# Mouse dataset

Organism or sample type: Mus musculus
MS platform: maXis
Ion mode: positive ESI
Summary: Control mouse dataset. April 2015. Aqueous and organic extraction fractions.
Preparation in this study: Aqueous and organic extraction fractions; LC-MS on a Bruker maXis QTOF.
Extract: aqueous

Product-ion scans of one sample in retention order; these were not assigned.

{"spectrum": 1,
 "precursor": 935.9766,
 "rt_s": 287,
 "mass_to_charge": [129.1042, 147.1102, 201.1197, 212.1085, 229.1120, 242.1851, 259.0875, 260.1933, 273.1158, 300.1693, 326.1606, 341.1861, 410.2496, 412.2102, 441.1640, 560.2574, 702.3289, 742.9908, 884.1662, 926.4545, 927.4694, 935.9767],
 "rel": [23, 22, 15, 15, 15, 27, 13, 13, 16, 14, 16, 13, 16, 14, 15, 15, 14, 14, 14, 20, 16, 100]}

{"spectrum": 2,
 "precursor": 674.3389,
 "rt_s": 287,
 "mass_to_charge": [120.0808, 129.1017, 155.0797, 159.0895, 171.1136, 173.1309, 175.1170, 181.0897, 187.1083, 207.1114, 211.1502, 217.0990, 226.1570, 227.1030, 244.1638, 302.1153, 302.1425, 450.7167, 493.2822, 524.2894, 602.0169, 616.3074],
 "rel": [97, 100, 44, 36, 47, 29, 33, 29, 34, 37, 28, 38, 37, 34, 94, 40, 37, 35, 28, 30, 32, 34]}

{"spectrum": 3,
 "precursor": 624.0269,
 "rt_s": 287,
 "mass_to_charge": [393.9704, 455.9867, 475.9926, 477.9877, 540.0048, 558.0151, 622.0289, 624.0313],
 "rel": [3, 2, 3, 4, 10, 3, 100, 2]}

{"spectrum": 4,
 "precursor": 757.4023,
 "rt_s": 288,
 "mass_to_charge": [120.0783, 129.1014, 136.0761, 146.0596, 173.0560, 174.0568, 203.1048, 229.1152, 230.1443, 240.1333, 258.1425, 289.0862, 346.1059, 347.1132, 397.2034, 431.1952, 459.1881, 478.7743, 558.2517, 560.3596, 744.4667, 757.4033],
 "rel": [15, 12, 15, 9, 22, 20, 10, 10, 11, 14, 15, 43, 100, 19, 13, 15, 47, 9, 13, 12, 12, 19]}

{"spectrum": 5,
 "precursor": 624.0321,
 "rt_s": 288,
 "mass_to_charge": [393.9685, 413.9764, 455.9840, 475.9905, 477.9894, 540.0045, 541.0106, 558.0161, 622.0285, 624.0312],
 "rel": [2, 3, 3, 2, 5, 11, 2, 4, 100, 2]}

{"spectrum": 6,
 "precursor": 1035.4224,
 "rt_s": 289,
 "mass_to_charge": [203.0640, 353.1875, 388.0944, 413.2722, 426.1396, 473.1815, 501.1796, 502.1889, 572.2208, 573.2188, 643.2520, 703.8224, 711.8548, 743.2502, 756.3409, 856.4047, 899.7867, 955.4549, 971.4106, 984.4805, 997.8664, 1035.4204],
 "rel": [40, 29, 43, 36, 22, 37, 56, 24, 100, 36, 60, 21, 21, 21, 44, 20, 20, 20, 25, 21, 26, 32]}

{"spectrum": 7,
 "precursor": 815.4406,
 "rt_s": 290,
 "mass_to_charge": [136.0748, 155.0807, 159.1116, 183.1467, 185.1249, 186.1206, 215.1371, 216.1375, 217.1544, 327.1937, 344.1399, 415.1786, 416.1780, 470.2530, 486.2164, 487.2213, 571.3018, 599.2966, 600.3149, 663.3545, 698.3673, 797.4477],
 "rel": [24, 28, 27, 21, 19, 32, 31, 20, 21, 20, 58, 49, 22, 30, 100, 22, 23, 84, 27, 24, 51, 22]}

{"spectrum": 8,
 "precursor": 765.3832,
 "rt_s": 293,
 "mass_to_charge": [129.1004, 136.0722, 143.1243, 159.0824, 171.1483, 175.1184, 185.0937, 187.0708, 199.1096, 201.1245, 213.0851, 215.1375, 227.1006, 243.1309, 300.1557, 304.1262, 326.1700, 342.1276, 435.2140, 439.1801, 538.2407, 666.8387],
 "rel": [39, 28, 27, 28, 37, 25, 35, 34, 34, 27, 44, 100, 28, 56, 87, 28, 38, 23, 33, 26, 26, 24]}

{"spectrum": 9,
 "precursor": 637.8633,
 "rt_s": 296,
 "mass_to_charge": [129.1014, 136.0753, 159.0876, 171.1486, 175.1189, 185.1638, 199.1420, 199.1790, 200.1841, 213.1593, 227.1740, 228.1769, 256.1418, 284.1357, 303.1777, 326.2419, 327.2431, 344.1811, 344.6837, 370.1720, 387.1987, 590.3018],
 "rel": [8, 22, 8, 23, 16, 12, 12, 91, 16, 10, 100, 14, 13, 11, 11, 27, 9, 10, 14, 8, 9, 9]}

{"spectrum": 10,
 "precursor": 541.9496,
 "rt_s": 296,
 "mass_to_charge": [110.0694, 120.0819, 129.1015, 130.0859, 136.0752, 147.1133, 159.0825, 173.0851, 175.1203, 183.1109, 183.1497, 195.1170, 199.1050, 199.1758, 201.1239, 229.1153, 235.1130, 242.1429, 278.1521, 312.1315, 343.2038, 400.1982],
 "rel": [47, 56, 100, 71, 70, 47, 29, 34, 35, 27, 28, 26, 31, 30, 64, 69, 29, 27, 36, 26, 26, 33]}

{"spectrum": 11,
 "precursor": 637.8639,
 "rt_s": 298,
 "mass_to_charge": [136.0767, 171.1488, 175.1169, 185.1632, 199.1433, 199.1791, 200.1817, 213.1583, 227.1739, 228.1753, 235.1411, 263.1350, 277.1496, 284.1342, 286.1491, 312.2269, 326.2428, 327.2406, 344.1806, 385.1834, 387.2010, 425.7147],
 "rel": [16, 11, 15, 10, 9, 65, 9, 10, 100, 14, 10, 9, 11, 8, 12, 10, 31, 8, 14, 9, 10, 11]}

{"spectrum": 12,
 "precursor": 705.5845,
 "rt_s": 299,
 "mass_to_charge": [120.0813, 129.1016, 141.0661, 159.0759, 175.1198, 185.0917, 187.0714, 189.0870, 198.1214, 217.0787, 221.1239, 226.1183, 226.1529, 244.1287, 247.0733, 330.1069, 331.1587, 332.1640, 376.1845, 459.2638, 506.2208, 644.3465],
 "rel": [72, 100, 56, 70, 26, 18, 61, 25, 20, 26, 25, 27, 31, 24, 41, 17, 50, 23, 18, 25, 27, 20]}

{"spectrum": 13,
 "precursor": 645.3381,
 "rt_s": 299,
 "mass_to_charge": [110.0718, 129.1004, 136.0763, 201.0847, 201.1220, 202.1377, 229.1516, 270.1581, 270.1820, 367.1360, 431.1968, 480.2064, 501.2519, 537.3151, 538.3203, 543.2230, 543.3158, 552.2286, 554.2410, 565.7377, 572.2592, 611.3271],
 "rel": [36, 33, 40, 25, 34, 29, 27, 29, 25, 57, 23, 32, 34, 100, 69, 24, 25, 25, 39, 24, 26, 26]}

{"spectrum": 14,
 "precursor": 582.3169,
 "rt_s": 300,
 "mass_to_charge": [110.0706, 120.0821, 129.1028, 136.0730, 147.1098, 159.0871, 175.1145, 183.1139, 185.1627, 201.1202, 211.1409, 213.0818, 213.1563, 217.0939, 217.1363, 229.1180, 242.1464, 255.1432, 325.2178, 337.1604, 400.1612, 545.2909],
 "rel": [59, 65, 79, 52, 31, 45, 44, 29, 34, 100, 30, 30, 29, 29, 40, 62, 30, 33, 31, 29, 33, 29]}

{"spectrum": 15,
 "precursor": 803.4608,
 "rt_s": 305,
 "mass_to_charge": [120.0810, 167.0787, 171.1107, 185.0910, 245.1263, 270.1762, 280.1659, 298.1728, 318.1779, 332.1597, 397.2431, 417.2458, 427.2316, 468.2832, 480.2740, 486.2881, 487.2895, 597.3366, 615.3484, 633.3571, 714.4183, 803.4583],
 "rel": [77, 50, 54, 52, 38, 39, 87, 100, 41, 38, 81, 42, 46, 39, 37, 93, 45, 61, 57, 69, 43, 47]}

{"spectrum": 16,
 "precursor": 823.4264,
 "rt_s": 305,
 "mass_to_charge": [129.1064, 174.0562, 181.0954, 199.1072, 214.1176, 215.1205, 280.1653, 295.1383, 298.1748, 324.1147, 394.2079, 395.2048, 412.2153, 445.2468, 483.2816, 493.2728, 494.2634, 511.2858, 610.3215, 611.3198, 658.3552, 823.4236],
 "rel": [23, 20, 56, 73, 55, 22, 69, 45, 49, 19, 100, 28, 53, 40, 22, 91, 21, 56, 82, 36, 40, 29]}

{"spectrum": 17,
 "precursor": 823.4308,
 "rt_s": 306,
 "mass_to_charge": [171.1108, 181.0958, 199.1069, 201.1206, 214.1190, 215.1266, 280.1626, 281.1659, 298.1742, 313.1513, 394.2057, 395.2095, 412.2179, 445.2393, 493.2729, 511.2836, 554.2377, 560.2635, 610.3196, 611.3243, 658.3589, 823.4236],
 "rel": [28, 52, 54, 25, 54, 23, 81, 32, 61, 48, 99, 27, 40, 43, 100, 90, 28, 35, 86, 37, 37, 60]}

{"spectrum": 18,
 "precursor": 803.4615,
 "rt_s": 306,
 "mass_to_charge": [171.1099, 185.0897, 270.1767, 280.1647, 290.1661, 298.1725, 314.1425, 318.1753, 369.2456, 382.2143, 389.2367, 397.2444, 398.2452, 462.2653, 480.2716, 486.2899, 500.2104, 502.2572, 520.2753, 536.1961, 597.3308, 615.3510],
 "rel": [49, 42, 40, 57, 39, 100, 43, 57, 38, 39, 40, 38, 50, 71, 66, 59, 40, 46, 41, 49, 59, 39]}

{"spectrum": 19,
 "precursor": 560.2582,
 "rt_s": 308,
 "mass_to_charge": [120.0813, 129.1019, 159.1115, 171.1115, 187.1072, 245.0780, 337.2482, 481.2896, 506.2313, 507.2289, 518.1848, 518.2206, 524.2388, 525.2455, 526.2344, 535.2092, 536.2243, 540.1897, 554.2344, 557.2537, 558.2505, 560.2629],
 "rel": [8, 8, 7, 8, 8, 8, 11, 9, 9, 10, 9, 15, 21, 7, 7, 9, 7, 12, 7, 8, 21, 100]}

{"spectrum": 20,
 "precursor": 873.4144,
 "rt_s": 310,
 "mass_to_charge": [129.1007, 143.1131, 157.1333, 231.0593, 231.1687, 256.1608, 273.0721, 388.0994, 462.2604, 473.1804, 474.1896, 480.2747, 500.2127, 501.1796, 502.1839, 572.2173, 573.2144, 574.2217, 643.2524, 644.2448, 756.3315, 820.3651],
 "rel": [12, 13, 13, 18, 21, 21, 41, 68, 14, 39, 15, 31, 14, 71, 33, 100, 49, 18, 87, 20, 14, 12]}

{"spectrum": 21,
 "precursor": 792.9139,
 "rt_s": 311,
 "mass_to_charge": [101.0691, 126.0215, 148.0021, 227.1756, 319.2410, 337.2506, 338.2466, 355.2597, 373.2707, 462.2647, 463.2718, 480.2744, 481.2795, 500.2124, 501.2172, 518.2244, 519.2244, 520.2737, 536.2422, 538.2775, 554.2386, 643.2382],
 "rel": [12, 39, 12, 12, 19, 32, 16, 14, 13, 56, 18, 100, 24, 41, 17, 45, 26, 19, 37, 28, 14, 14]}

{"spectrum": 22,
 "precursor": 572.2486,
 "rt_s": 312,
 "mass_to_charge": [120.0762, 131.0810, 132.0838, 201.1213, 229.1482, 243.1322, 271.1346, 516.1877, 517.1968, 534.1915, 535.1988, 536.2011, 536.2155, 537.2054, 552.2146, 553.2205, 553.7191, 554.2399, 554.7433, 555.2374, 556.2098, 572.2518],
 "rel": [30, 15, 15, 17, 16, 20, 15, 45, 19, 47, 30, 30, 21, 18, 72, 40, 23, 100, 19, 33, 29, 46]}

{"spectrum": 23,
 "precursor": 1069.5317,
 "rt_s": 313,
 "mass_to_charge": [480.2785, 500.2113, 501.2152, 518.2241, 534.2211, 536.2363, 538.2750, 552.2343, 558.2413, 804.9052, 812.3753, 979.4912, 980.4779, 981.4811, 997.4863, 998.4868, 999.4941, 1015.5135, 1016.5085, 1017.5024, 1051.5070, 1069.5310],
 "rel": [19, 100, 17, 54, 22, 41, 21, 25, 19, 22, 19, 29, 28, 27, 82, 62, 19, 26, 17, 22, 17, 23]}

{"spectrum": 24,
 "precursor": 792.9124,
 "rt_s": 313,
 "mass_to_charge": [126.0235, 129.1029, 148.0034, 173.1276, 199.1073, 337.2556, 355.2572, 462.2684, 463.2647, 480.2755, 481.2781, 482.2818, 496.2685, 500.2151, 501.1997, 518.2288, 534.2214, 536.2397, 538.2727, 552.2324, 554.2353, 709.0003],
 "rel": [47, 31, 32, 29, 24, 26, 50, 90, 34, 100, 31, 32, 38, 59, 34, 27, 33, 29, 46, 27, 28, 24]}

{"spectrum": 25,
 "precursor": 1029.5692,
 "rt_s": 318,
 "mass_to_charge": [126.0206, 199.1479, 208.0611, 335.2365, 337.2539, 353.2484, 354.2507, 371.2569, 460.2483, 461.2534, 462.2633, 463.2721, 478.2606, 479.2636, 480.2761, 481.2769, 482.2769, 496.2726, 497.2710, 498.2801, 514.2811, 515.2849],
 "rel": [18, 6, 6, 16, 7, 11, 7, 6, 16, 7, 32, 9, 55, 20, 74, 25, 7, 100, 27, 20, 41, 9]}

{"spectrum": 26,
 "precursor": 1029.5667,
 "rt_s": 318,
 "mass_to_charge": [110.0718, 126.0230, 335.2326, 337.2473, 353.2465, 354.2495, 355.2616, 460.2466, 462.2630, 463.2647, 478.2586, 479.2628, 480.2757, 481.2785, 482.2746, 496.2700, 497.2726, 498.2804, 514.2798, 515.2863, 516.3005, 1029.5757],
 "rel": [8, 18, 26, 19, 20, 10, 18, 31, 65, 15, 45, 20, 100, 30, 10, 96, 43, 21, 43, 14, 12, 8]}

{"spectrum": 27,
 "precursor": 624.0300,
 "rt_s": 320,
 "mass_to_charge": [393.9696, 455.9858, 475.9935, 477.9892, 540.0058, 558.0143, 622.0290, 624.0327],
 "rel": [3, 2, 2, 4, 12, 5, 100, 3]}

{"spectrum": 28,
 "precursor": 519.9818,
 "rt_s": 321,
 "mass_to_charge": [110.0706, 120.0792, 126.0212, 127.0233, 128.0166, 148.0068, 149.1357, 159.1195, 161.1304, 175.1147, 209.0661, 213.1600, 217.1556, 258.1075, 295.1448, 337.2499, 338.2512, 356.2672, 443.2199, 463.2666, 464.2753, 481.2788],
 "rel": [41, 24, 73, 24, 28, 24, 22, 30, 26, 48, 23, 51, 26, 23, 37, 43, 100, 44, 24, 38, 23, 32]}

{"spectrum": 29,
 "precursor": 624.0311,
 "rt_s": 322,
 "mass_to_charge": [393.9703, 455.9854, 475.9930, 477.9899, 540.0054, 558.0146, 622.0287, 624.0334],
 "rel": [3, 3, 3, 4, 11, 4, 100, 3]}

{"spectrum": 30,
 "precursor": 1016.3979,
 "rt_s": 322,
 "mass_to_charge": [175.1050, 261.1662, 262.1173, 318.1813, 402.0987, 419.1228, 478.2612, 480.2698, 566.1855, 598.2761, 605.1981, 605.2528, 623.2117, 624.2155, 655.2957, 708.2934, 718.2789, 736.2899, 737.2947, 883.3566, 915.7514, 1016.4014],
 "rel": [26, 30, 27, 49, 26, 73, 36, 46, 28, 29, 41, 27, 42, 30, 41, 36, 32, 100, 58, 38, 29, 69]}

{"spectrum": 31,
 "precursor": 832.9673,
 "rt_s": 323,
 "mass_to_charge": [110.0713, 129.1012, 169.1321, 170.1382, 197.1268, 211.1456, 223.1064, 224.1091, 251.1008, 270.1061, 310.2111, 311.2115, 364.1883, 496.2686, 552.2222, 552.8179, 560.3069, 616.2729, 650.8744, 651.3845, 651.8879, 673.3790],
 "rel": [14, 19, 35, 15, 73, 21, 81, 17, 100, 21, 42, 26, 20, 27, 16, 14, 28, 14, 41, 56, 22, 15]}

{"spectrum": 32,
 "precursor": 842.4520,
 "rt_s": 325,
 "mass_to_charge": [104.0520, 120.0798, 129.1020, 149.0704, 157.1318, 185.1251, 197.1237, 215.1351, 217.1335, 226.1169, 244.0906, 245.1264, 260.1049, 282.1800, 431.2115, 485.3050, 486.3135, 716.8547, 750.3961, 750.8906, 751.4054, 806.9218],
 "rel": [17, 21, 51, 17, 31, 23, 27, 19, 33, 53, 22, 41, 17, 18, 17, 100, 35, 20, 59, 51, 42, 17]}

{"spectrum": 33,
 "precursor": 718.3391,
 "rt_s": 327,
 "mass_to_charge": [120.0808, 150.0578, 171.1119, 185.0874, 197.1258, 201.1202, 212.1039, 216.0929, 217.1346, 221.1257, 226.0818, 228.1327, 229.1185, 244.0909, 261.0877, 327.1290, 345.1442, 377.1878, 441.2043, 589.2625, 684.3245, 702.3460],
 "rel": [44, 50, 46, 44, 51, 72, 58, 51, 100, 61, 50, 45, 54, 55, 66, 47, 51, 44, 55, 62, 46, 44]}

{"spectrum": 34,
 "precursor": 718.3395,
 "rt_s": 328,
 "mass_to_charge": [104.0538, 110.0697, 120.0812, 136.0734, 150.0562, 173.1282, 185.1294, 201.1233, 215.1383, 218.1438, 228.1358, 229.1157, 244.0925, 245.1329, 261.0859, 263.0847, 357.1715, 377.1824, 393.1395, 440.2139, 458.2230, 571.2547],
 "rel": [73, 58, 37, 67, 100, 57, 39, 40, 53, 39, 46, 64, 73, 70, 74, 38, 43, 40, 50, 51, 48, 40]}

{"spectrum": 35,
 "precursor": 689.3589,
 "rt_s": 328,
 "mass_to_charge": [110.0721, 120.0810, 129.1015, 136.0785, 147.1121, 155.0829, 159.0914, 159.1113, 187.1069, 188.1111, 201.1226, 217.1321, 218.1420, 245.1293, 268.1633, 316.1504, 387.2345, 415.2251, 531.7917, 532.2877, 632.3724, 633.3788],
 "rel": [12, 33, 16, 15, 13, 18, 31, 100, 60, 14, 14, 30, 14, 28, 20, 16, 12, 16, 14, 27, 43, 14]}

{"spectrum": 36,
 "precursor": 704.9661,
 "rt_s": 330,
 "mass_to_charge": [102.0553, 104.0517, 110.0721, 120.0796, 129.1015, 136.0763, 149.0720, 175.1208, 185.0923, 186.1231, 187.1435, 197.1275, 201.1237, 215.1373, 233.1627, 240.1340, 243.1356, 260.1058, 300.1162, 373.1886, 668.8917, 669.3992],
 "rel": [26, 19, 25, 25, 100, 39, 20, 28, 20, 39, 47, 24, 23, 29, 21, 23, 18, 59, 24, 19, 19, 18]}

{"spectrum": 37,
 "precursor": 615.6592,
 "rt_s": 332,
 "mass_to_charge": [120.0808, 129.0990, 141.0662, 159.0770, 160.0786, 183.1140, 185.1307, 187.0694, 229.1167, 230.1206, 243.1344, 245.0758, 254.1475, 260.0858, 272.1548, 275.2107, 300.1535, 315.1489, 343.2103, 389.1275, 567.2887, 571.3063],
 "rel": [56, 100, 42, 89, 35, 31, 29, 89, 100, 35, 35, 33, 26, 30, 54, 27, 93, 40, 27, 38, 26, 33]}

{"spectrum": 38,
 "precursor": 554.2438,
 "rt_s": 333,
 "mass_to_charge": [120.0828, 129.1001, 157.0602, 183.1557, 184.0732, 187.1431, 197.1291, 201.1230, 203.0636, 211.1417, 240.1320, 243.1329, 273.1182, 318.1790, 323.1709, 365.1533, 491.3836, 518.2170, 536.2318, 537.2338, 552.2302, 554.2412],
 "rel": [10, 12, 9, 10, 10, 18, 9, 18, 18, 9, 10, 9, 10, 9, 9, 11, 11, 17, 39, 17, 24, 100]}

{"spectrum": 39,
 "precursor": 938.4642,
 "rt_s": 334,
 "mass_to_charge": [104.0528, 129.1024, 136.0706, 175.1208, 187.1407, 201.1224, 215.1403, 229.1212, 243.1337, 260.1054, 261.1070, 373.1872, 402.2010, 429.1786, 520.2572, 548.3004, 619.3282, 668.9017, 732.9537, 733.9670, 855.0442, 871.3305],
 "rel": [41, 100, 22, 30, 28, 41, 26, 26, 24, 65, 32, 34, 62, 26, 34, 22, 22, 25, 25, 22, 23, 25]}

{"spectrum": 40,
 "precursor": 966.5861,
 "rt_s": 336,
 "mass_to_charge": [136.0743, 147.1122, 183.1139, 186.0823, 201.1226, 244.1642, 296.1977, 297.1550, 313.1855, 314.2052, 342.1716, 357.2492, 385.2412, 495.2931, 513.2955, 736.4366, 822.4771, 839.5042, 840.4933, 882.1154, 964.5088, 966.5860],
 "rel": [31, 30, 42, 29, 35, 100, 39, 31, 34, 39, 30, 41, 47, 30, 38, 31, 30, 43, 34, 28, 37, 44]}

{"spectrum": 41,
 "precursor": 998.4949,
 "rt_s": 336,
 "mass_to_charge": [129.1001, 181.0965, 223.1057, 251.1022, 260.1092, 270.1075, 282.1454, 310.1393, 328.1501, 350.1735, 391.2357, 478.2500, 579.2361, 632.3327, 633.3406, 677.3068, 881.7781, 882.1154, 882.4335, 882.7742, 914.7788, 915.4577],
 "rel": [27, 34, 75, 100, 27, 20, 17, 34, 41, 45, 29, 16, 18, 44, 27, 17, 28, 50, 28, 23, 17, 17]}

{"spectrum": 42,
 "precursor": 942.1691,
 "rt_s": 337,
 "mass_to_charge": [120.0806, 129.1018, 136.0752, 149.0692, 175.1189, 187.0710, 199.1786, 215.1417, 219.1171, 227.1748, 235.1058, 240.1433, 243.1295, 260.1082, 306.1585, 328.2242, 373.1874, 401.1541, 512.1995, 560.2581, 669.4037, 678.3598],
 "rel": [29, 42, 49, 24, 71, 26, 100, 26, 25, 70, 27, 28, 36, 91, 32, 28, 42, 26, 29, 24, 28, 32]}

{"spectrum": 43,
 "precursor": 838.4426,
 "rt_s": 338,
 "mass_to_charge": [120.0793, 129.1007, 143.0803, 155.0797, 159.0894, 187.1066, 200.1019, 201.1218, 218.1409, 231.1042, 244.1284, 268.1643, 271.1761, 299.1690, 365.2164, 368.1896, 369.1934, 386.2016, 457.2775, 614.3126, 632.3763, 633.3837],
 "rel": [30, 34, 37, 34, 30, 31, 82, 35, 26, 26, 34, 33, 82, 60, 35, 59, 27, 44, 26, 40, 100, 36]}

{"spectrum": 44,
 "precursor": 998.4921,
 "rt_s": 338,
 "mass_to_charge": [120.0789, 129.1004, 173.1273, 201.0873, 201.1233, 223.1085, 251.1010, 252.1052, 260.1016, 310.1387, 328.1471, 350.1673, 391.2331, 493.2910, 632.3384, 633.3335, 881.7651, 881.7803, 882.1167, 882.4396, 882.7698, 940.2349],
 "rel": [43, 58, 35, 42, 32, 100, 93, 33, 43, 51, 39, 54, 40, 31, 67, 33, 44, 42, 79, 44, 54, 38]}

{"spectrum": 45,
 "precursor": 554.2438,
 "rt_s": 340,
 "mass_to_charge": [110.0723, 120.0786, 129.1031, 147.9961, 175.0729, 394.3085, 449.3427, 497.3699, 500.2076, 507.1494, 515.3842, 518.2338, 520.2716, 533.3867, 535.4053, 536.2419, 537.2357, 538.2453, 551.4037, 552.2270, 552.4067, 554.2416],
 "rel": [9, 9, 8, 9, 8, 11, 9, 10, 9, 9, 15, 9, 11, 14, 12, 36, 19, 8, 60, 26, 40, 100]}

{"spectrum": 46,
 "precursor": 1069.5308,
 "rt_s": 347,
 "mass_to_charge": [337.2487, 462.2639, 463.2663, 500.2134, 501.2170, 502.2174, 518.2192, 538.2803, 554.2423, 555.2589, 560.2632, 961.4689, 962.4631, 980.4769, 997.4980, 1015.5164, 1033.5146, 1034.5179, 1035.5118, 1051.5336, 1052.5215, 1069.5391],
 "rel": [26, 80, 36, 100, 23, 23, 25, 48, 75, 27, 30, 34, 21, 29, 23, 29, 58, 26, 21, 32, 26, 33]}

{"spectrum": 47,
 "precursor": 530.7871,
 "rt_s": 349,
 "mass_to_charge": [119.0835, 126.0214, 129.1019, 130.0894, 156.0983, 159.0796, 200.1349, 208.0649, 209.1279, 215.1320, 227.1417, 228.1395, 300.1606, 335.2302, 337.2543, 359.2376, 462.2642, 463.2666, 474.2396, 474.7524, 502.2437, 526.2914],
 "rel": [12, 15, 23, 11, 11, 11, 12, 13, 11, 13, 14, 13, 12, 10, 26, 11, 100, 15, 29, 30, 11, 15]}

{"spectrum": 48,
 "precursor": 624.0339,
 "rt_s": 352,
 "mass_to_charge": [393.9698, 475.9932, 477.9877, 540.0050, 558.0142, 622.0292, 624.0309],
 "rel": [3, 3, 5, 12, 5, 100, 3]}

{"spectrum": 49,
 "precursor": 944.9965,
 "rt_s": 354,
 "mass_to_charge": [120.0815, 126.0230, 129.0994, 145.0990, 173.0983, 173.1290, 187.1443, 200.1375, 201.1161, 213.1573, 218.1529, 242.1193, 277.1172, 347.1821, 462.2667, 480.2797, 502.2160, 554.2484, 564.2595, 604.3317, 887.5121, 944.9943],
 "rel": [63, 29, 47, 41, 27, 32, 27, 29, 30, 29, 30, 26, 29, 28, 79, 30, 29, 53, 29, 29, 40, 100]}

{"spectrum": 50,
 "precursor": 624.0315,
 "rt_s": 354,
 "mass_to_charge": [393.9703, 455.9880, 475.9917, 477.9887, 540.0059, 558.0153, 622.0289, 624.0336],
 "rel": [3, 3, 3, 5, 11, 3, 100, 2]}

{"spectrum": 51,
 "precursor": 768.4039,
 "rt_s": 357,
 "mass_to_charge": [129.1009, 136.0750, 183.1109, 186.0918, 187.1469, 201.1252, 203.0617, 213.1221, 215.1364, 244.0972, 256.1659, 269.1264, 286.1456, 337.2473, 373.1848, 462.2627, 520.2711, 532.7955, 567.0192, 669.4427, 732.9474, 733.4420],
 "rel": [100, 72, 31, 28, 41, 35, 32, 31, 36, 43, 28, 44, 30, 57, 32, 43, 37, 29, 31, 28, 27, 38]}

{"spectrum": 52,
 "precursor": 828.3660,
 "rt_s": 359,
 "mass_to_charge": [110.0693, 120.0792, 129.1005, 130.0614, 136.0746, 159.0929, 173.1253, 175.1171, 216.0974, 229.1158, 235.1096, 242.1850, 260.1128, 283.1345, 331.1840, 337.2466, 357.2018, 462.2724, 502.2428, 520.2856, 554.2332, 560.2557],
 "rel": [38, 100, 41, 23, 41, 19, 22, 18, 27, 20, 20, 19, 18, 28, 24, 18, 18, 18, 23, 20, 26, 24]}

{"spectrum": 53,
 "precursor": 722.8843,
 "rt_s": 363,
 "mass_to_charge": [110.0717, 120.0795, 129.1003, 141.0655, 141.1002, 143.1190, 159.0907, 169.0973, 187.0704, 230.0719, 260.1989, 272.1611, 282.1792, 343.1631, 375.2303, 377.1490, 379.1989, 397.2011, 462.2419, 573.3091, 573.8175, 574.3163],
 "rel": [68, 42, 77, 39, 36, 37, 44, 68, 89, 38, 57, 41, 36, 35, 36, 39, 43, 50, 38, 98, 100, 64]}

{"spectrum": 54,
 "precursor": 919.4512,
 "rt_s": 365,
 "mass_to_charge": [110.0680, 120.0816, 129.1017, 159.0944, 173.0936, 187.1448, 229.1541, 243.1055, 249.1221, 257.1532, 297.1546, 353.1708, 444.2427, 460.2820, 535.2731, 537.2352, 554.2446, 646.3278, 702.3283, 736.3939, 740.4029, 746.3508],
 "rel": [26, 100, 59, 28, 26, 31, 28, 24, 24, 25, 48, 26, 26, 37, 25, 26, 34, 27, 28, 41, 25, 27]}

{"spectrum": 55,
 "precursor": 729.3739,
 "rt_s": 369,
 "mass_to_charge": [101.0697, 120.0779, 129.1016, 157.1304, 169.0945, 171.0732, 173.1244, 175.1203, 185.1241, 189.0832, 197.1617, 198.0942, 201.1227, 216.0977, 237.1349, 240.1257, 326.1758, 383.1825, 427.2374, 443.2691, 517.3069, 708.3703],
 "rel": [25, 24, 100, 28, 26, 23, 23, 25, 29, 26, 35, 29, 23, 52, 22, 25, 26, 26, 25, 29, 34, 31]}

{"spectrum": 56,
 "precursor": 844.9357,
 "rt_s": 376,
 "mass_to_charge": [110.0696, 120.0819, 129.1011, 185.1642, 201.1178, 213.0857, 213.1585, 219.1326, 229.1001, 242.1499, 328.1906, 329.1825, 342.1812, 347.1897, 470.2431, 487.2606, 487.7611, 688.3661, 689.3619, 741.3550, 786.4009, 789.3493],
 "rel": [24, 17, 23, 34, 20, 20, 23, 100, 27, 21, 24, 38, 22, 39, 29, 18, 21, 38, 17, 36, 17, 17]}

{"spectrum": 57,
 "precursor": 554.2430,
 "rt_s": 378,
 "mass_to_charge": [110.0708, 120.0851, 135.0048, 148.0372, 168.1099, 171.1139, 184.0786, 217.1379, 221.1506, 346.1805, 367.0177, 377.2838, 415.0698, 418.1836, 483.2337, 498.8007, 500.2023, 511.7875, 536.2246, 537.2525, 538.2434, 554.2425],
 "rel": [7, 8, 9, 7, 8, 8, 8, 9, 7, 10, 9, 11, 8, 8, 9, 8, 9, 8, 17, 18, 10, 100]}

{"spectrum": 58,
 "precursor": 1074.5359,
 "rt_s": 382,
 "mass_to_charge": [129.1013, 136.0751, 195.0780, 219.1507, 256.1319, 280.1674, 295.1405, 363.1563, 436.2175, 445.2449, 454.2319, 535.2849, 541.3390, 542.3373, 553.2918, 554.2820, 670.4056, 673.5219, 796.1447, 880.1173, 900.4973, 958.5948],
 "rel": [28, 22, 19, 25, 21, 19, 20, 19, 49, 27, 32, 100, 38, 20, 39, 20, 41, 18, 18, 19, 26, 21]}

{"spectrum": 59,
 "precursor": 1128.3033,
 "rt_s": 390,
 "mass_to_charge": [102.0572, 120.0798, 147.1132, 159.0806, 165.1027, 183.1468, 209.0967, 211.1455, 231.1140, 244.1648, 249.1178, 276.1339, 334.1376, 406.2259, 406.7347, 407.7334, 462.2482, 502.2454, 568.2911, 601.3105, 811.4567, 812.4487],
 "rel": [17, 100, 27, 18, 19, 21, 17, 28, 23, 40, 22, 17, 23, 83, 48, 17, 18, 38, 38, 32, 88, 34]}

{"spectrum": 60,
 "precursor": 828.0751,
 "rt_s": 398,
 "mass_to_charge": [110.0679, 120.0814, 129.1014, 136.0744, 185.1274, 187.1032, 195.1080, 213.0881, 224.1069, 227.1774, 228.1334, 240.0974, 240.1349, 244.1661, 246.0931, 258.1071, 258.1422, 262.1226, 412.2052, 499.2404, 500.2774, 683.3598],
 "rel": [24, 48, 100, 40, 22, 27, 22, 37, 21, 25, 29, 21, 31, 22, 25, 25, 71, 33, 34, 23, 24, 28]}
